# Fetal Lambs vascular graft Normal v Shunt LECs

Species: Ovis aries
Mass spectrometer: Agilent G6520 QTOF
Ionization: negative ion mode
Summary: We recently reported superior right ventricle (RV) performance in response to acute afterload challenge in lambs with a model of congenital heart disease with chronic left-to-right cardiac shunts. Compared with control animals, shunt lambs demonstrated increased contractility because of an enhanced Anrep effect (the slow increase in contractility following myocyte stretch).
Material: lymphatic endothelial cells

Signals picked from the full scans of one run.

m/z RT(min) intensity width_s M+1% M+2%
714.867 11.60 2.1e3 24 - -
247.984 11.60 1.9e3 59 - -
768.862 11.60 1.7e3 45 - -
784.867 11.60 1.4e3 21 - -
542.926 11.62 3.9e3 61 - -
594.885 11.62 2.7e3 9 - -
604.869 11.62 2.3e3 49 - -
528.913 11.62 2.2e3 36 - -
218.948 11.62 2.1e3 53 - -
207.008 11.62 1.9e3 11 - -
728.882 11.62 1.7e3 14 - -
620.879 11.62 1.5e3 15 - -
502.935 11.64 5.4e3 70 - -
488.923 11.64 2.6e3 68 - -
406.919 11.64 2.3e3 19 - -
550.861 11.64 2.2e3 63 - -
686.870 11.64 2.2e3 58 - -
446.911 11.64 1.9e3 54 - -
796.859 11.64 1.7e3 18 - -
590.860 11.64 1.6e3 10 - -
634.883 11.64 1.5e3 32 - -
172.957 11.65 2.6e3 44 - -
218.981 11.65 1.7e3 21 - -
566.888 11.67 2.6e3 52 - -
422.949 11.67 2.4e3 49 - -
162.967 11.67 1.5e3 6 - -
628.848 11.69 1.4e3 6 - -
308.098 11.70 2.0e3 17 - -
329.987 11.72 2.6e3 104 - -
498.901 11.72 2.1e3 14 - -
400.792 11.72 1.8e3 32 - -
649.913 11.72 1.4e3 18 - -
263.018 11.74 4.0e3 70 - -
519.991 11.74 2.4e3 19 - -
601.991 11.74 1.5e3 7 - -
651.935 11.74 1.4e3 15 - -
195.055 11.75 3.8e3 14 - -
662.906 11.75 2.2e3 8 - -
169.030 11.75 1.9e3 16 - -
358.012 11.75 1.5e3 41 - -
251.033 11.75 1.4e3 13 - -
693.946 11.75 1.4e3 10 - -
276.009 11.77 1.6e3 18 - -
505.976 11.77 1.5e3 26 - -
341.979 11.79 2.4e3 16 - -
464.977 11.79 2.3e3 8 - -
318.018 11.79 1.7e3 11 - -
744.904 11.79 1.7e3 26 - -
611.939 11.79 1.6e3 33 - -
625.951 11.79 1.6e3 12 - -
676.909 11.79 1.6e3 10 - -
477.985 11.79 1.5e3 30 - -
454.025 11.79 1.5e3 26 - -
545.972 11.79 1.4e3 21 - -
236.016 11.80 3.9e3 12 - -
208.020 11.80 3.2e3 15 - -
423.979 11.80 1.6e3 22 - -
414.035 11.80 1.6e3 10 - -
296.919 11.82 2.7e3 55 - -
419.948 11.82 2.4e3 20 - -
570.939 11.82 2.1e3 5 - -
381.971 11.82 1.5e3 26 - -
583.939 11.82 1.4e3 10 - -
324.924 11.82 1.4e3 13 - -
526.899 11.84 3.6e3 67 - -
190.955 11.85 3.6e3 66 - -
540.910 11.87 3.5e3 65 - -
570.929 11.87 2.3e3 23 - -
646.873 11.87 2.2e3 24 48 -
676.900 11.87 1.6e3 15 - -
958.969 11.87 1.4e3 51 - -
588.839 11.89 2.0e3 62 - -
382.967 11.90 2.9e3 32 - -
504.956 11.90 2.5e3 17 - -
207.002 11.90 2.0e3 17 - -
484.886 11.90 2.0e3 62 - -
706.960 11.90 2.0e3 26 - -
632.870 11.90 1.9e3 14 - -
652.796 11.90 1.8e3 43 - -
258.940 11.90 1.4e3 5 - -
460.924 11.92 4.2e3 88 - -
642.975 11.92 1.6e3 27 - -
656.858 11.92 1.5e3 10 - -
173.006 11.92 1.4e3 18 - -
594.890 11.94 2.2e3 27 - -
672.862 11.94 1.4e3 9 - -
347.887 11.94 1.4e3 14 - -
666.934 11.95 2.6e3 13 - -
546.960 11.95 1.8e3 9 - -
642.956 11.95 1.6e3 9 - -
718.762 11.97 3.3e3 59 - -
564.874 11.97 2.7e3 38 - -
468.855 11.97 2.4e3 52 - -
730.897 11.97 1.5e3 17 - -
864.733 11.97 1.5e3 17 - -
758.760 11.97 1.4e3 15 - -
340.951 11.99 2.1e3 47 - -
195.085 11.99 2.1e3 26 - -
628.840 11.99 1.4e3 21 - -
256.924 12.00 4.7e3 64 - -
680.954 12.00 2.2e3 20 - -
522.864 12.00 1.7e3 53 - -
670.842 12.00 1.5e3 50 - -
218.985 12.00 1.4e3 8 - -
632.863 12.02 2.2e3 49 - -
556.940 12.04 4.3e3 66 - -
646.868 12.04 2.2e3 10 - -
512.885 12.04 1.6e3 44 - -
241.091 12.04 1.4e3 21 - -
666.929 12.05 2.1e3 18 - -
162.970 12.05 1.6e3 16 - -
378.921 12.10 3.2e3 66 - -
666.935 12.10 2.8e3 7 - -
714.864 12.10 1.6e3 21 - -
338.930 12.12 5.1e3 65 - -
474.938 12.12 4.7e3 66 - -
680.936 12.12 2.0e3 10 - -
324.927 12.12 1.5e3 33 - -
430.880 12.12 1.4e3 31 - -
264.041 12.12 1.4e3 17 - -
464.973 12.14 1.9e3 10 - -
468.859 12.15 1.9e3 10 - -
164.979 12.17 2.3e3 39 - -
99.006 12.17 2.1e3 126 - -
244.966 12.17 1.5e3 64 - -
528.915 12.19 1.7e3 17 - -
169.029 12.19 1.6e3 8 - -
562.805 12.19 1.5e3 15 - -
324.922 12.19 1.5e3 9 - -
930.693 12.20 3.3e3 59 - -
400.791 12.20 2.1e3 49 - -
207.000 12.20 2.0e3 8 - -
710.835 12.20 1.4e3 20 - -
402.881 12.22 2.1e3 61 - -
570.938 12.22 1.9e3 5 - -
706.972 12.22 1.5e3 21 - -
435.949 12.22 1.4e3 35 - -
498.899 12.24 2.6e3 67 - -
625.946 12.24 1.4e3 11 - -
758.756 12.24 1.4e3 14 - -
444.894 12.27 2.8e3 66 - -
124.015 12.27 1.6e3 31 - -
218.984 12.27 1.5e3 9 - -
151.029 12.29 1.6e3 9 - -
635.907 12.29 1.5e3 60 - -
398.795 12.30 2.3e3 70 - -
333.056 12.32 2.0e3 12 - -
594.886 12.32 1.5e3 18 - -
136.871 12.34 2.0e3 241 - -
625.937 12.34 1.7e3 5 - -
611.929 12.35 1.7e3 13 - -
402.789 12.37 2.2e3 134 - -
440.009 12.37 1.5e3 20 - -
593.899 12.37 1.5e3 50 - -
662.910 12.37 1.4e3 21 - -
543.960 12.39 2.2e3 13 - -
505.958 12.40 2.0e3 12 - -
247.984 12.40 1.8e3 35 - -
487.931 12.40 1.8e3 13 - -
172.957 12.42 2.6e3 79 - -
711.301 12.42 1.6e3 85 - -
647.869 12.42 1.5e3 12 - -
400.019 12.42 1.4e3 16 - -
659.875 12.42 1.4e3 20 - -
602.346 12.44 1.6e3 13 - -
607.910 12.44 1.5e3 46 - -
625.956 12.45 1.6e3 9 - -
649.918 12.45 1.6e3 39 - -
750.833 12.45 1.6e3 8 - -
622.344 12.45 1.4e3 17 - -
154.947 12.47 2.5e3 90 - -
638.951 12.47 1.7e3 19 - -
406.929 12.47 1.6e3 7 - -
468.856 12.49 1.8e3 7 - -
132.030 12.50 5.1e3 11 - -
248.981 12.50 4.1e3 40 - -
1121.708 12.50 1.7e3 30 - -
652.795 12.50 1.5e3 4 - -
494.998 12.50 1.4e3 18 - -
207.005 12.52 2.2e3 24 - -
347.886 12.52 1.9e3 28 - -
632.871 12.52 1.7e3 21 - -
540.820 12.52 1.6e3 52 - -
154.012 12.54 3.2e3 10 - -
569.937 12.54 1.7e3 38 - -
406.932 12.54 1.5e3 6 - -
549.356 12.54 1.5e3 18 - -
390.414 12.54 1.5e3 11 - -
259.976 12.55 1.4e3 9 - -
545.974 12.57 1.8e3 43 - -
910.788 12.57 1.7e3 15 - -
318.017 12.59 2.3e3 28 - -
529.946 12.59 1.8e3 42 - -
899.317 12.59 1.7e3 10 - -
717.882 12.59 1.7e3 24 - -
486.924 12.59 1.7e3 19 - -
209.013 12.59 1.5e3 11 - -
958.969 12.59 1.4e3 80 - -
461.957 12.60 3.7e3 29 - -
538.901 12.60 3.4e3 13 - -
